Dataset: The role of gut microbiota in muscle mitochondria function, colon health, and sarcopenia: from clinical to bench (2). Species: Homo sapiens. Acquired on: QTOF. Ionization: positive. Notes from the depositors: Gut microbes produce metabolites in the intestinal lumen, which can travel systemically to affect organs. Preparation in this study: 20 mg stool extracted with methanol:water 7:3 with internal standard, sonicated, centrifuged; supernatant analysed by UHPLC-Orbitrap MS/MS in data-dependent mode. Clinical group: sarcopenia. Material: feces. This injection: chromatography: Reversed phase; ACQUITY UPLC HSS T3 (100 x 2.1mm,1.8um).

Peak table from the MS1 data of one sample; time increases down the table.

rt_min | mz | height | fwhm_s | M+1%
2.52 | 212.103 | 1.6e3 | 3 | -
2.52 | 260.067 | 4.0e2 | 2 | -
2.53 | 152.071 | 1.6e3 | 3 | -
2.53 | 174.113 | 1.3e3 | 3 | -
2.53 | 303.170 | 1.2e3 | 4 | -
2.53 | 298.128 | 4.7e2 | 10 | -
2.53 | 183.101 | 3.8e2 | 14 | -
2.53 | 294.132 | 3.6e2 | 2 | -
2.53 | 415.120 | 3.4e2 | 3 | -
2.53 | 248.138 | 2.8e2 | 2 | -
2.53 | 192.063 | 1.5e3 | 3 | -
2.53 | 369.115 | 1.1e3 | 3 | -
2.53 | 452.175 | 6.6e2 | 2 | -
2.53 | 118.086 | 3.9e2 | 4 | -
2.53 | 255.085 | 3.5e2 | 4 | -
2.54 | 160.134 | 1.4e3 | 3 | -
2.54 | 272.233 | 1.2e3 | 3 | -
2.54 | 286.144 | 9.4e2 | 6 | -
2.54 | 131.930 | 4.2e2 | 29 | -
2.54 | 250.144 | 3.6e2 | 5 | -
2.54 | 405.166 | 3.6e2 | 4 | -
2.54 | 243.150 | 3.5e2 | 3 | -
2.54 | 112.953 | 3.3e2 | 12 | -
2.55 | 351.227 | 1.1e3 | 3 | -
2.55 | 351.155 | 4.5e2 | 13 | -
2.55 | 249.160 | 3.0e2 | 10 | -
2.56 | 339.104 | 1.1e3 | 3 | -
2.56 | 331.222 | 8.6e2 | 3 | -
2.56 | 249.086 | 4.4e2 | 3 | -
2.56 | 337.174 | 3.9e2 | 7 | -
2.56 | 190.050 | 3.6e2 | 4 | -
2.56 | 295.118 | 2.9e2 | 5 | -
2.57 | 335.123 | 1.7e3 | 3 | -
2.57 | 264.160 | 1.3e3 | 3 | -
2.57 | 228.123 | 1.1e3 | 3 | -
2.57 | 179.154 | 9.4e2 | 8 | -
2.57 | 265.155 | 9.2e2 | 5 | -
2.57 | 455.115 | 9.1e2 | 10 | -
2.57 | 261.180 | 8.4e2 | 3 | -
2.57 | 244.096 | 7.9e2 | 3 | -
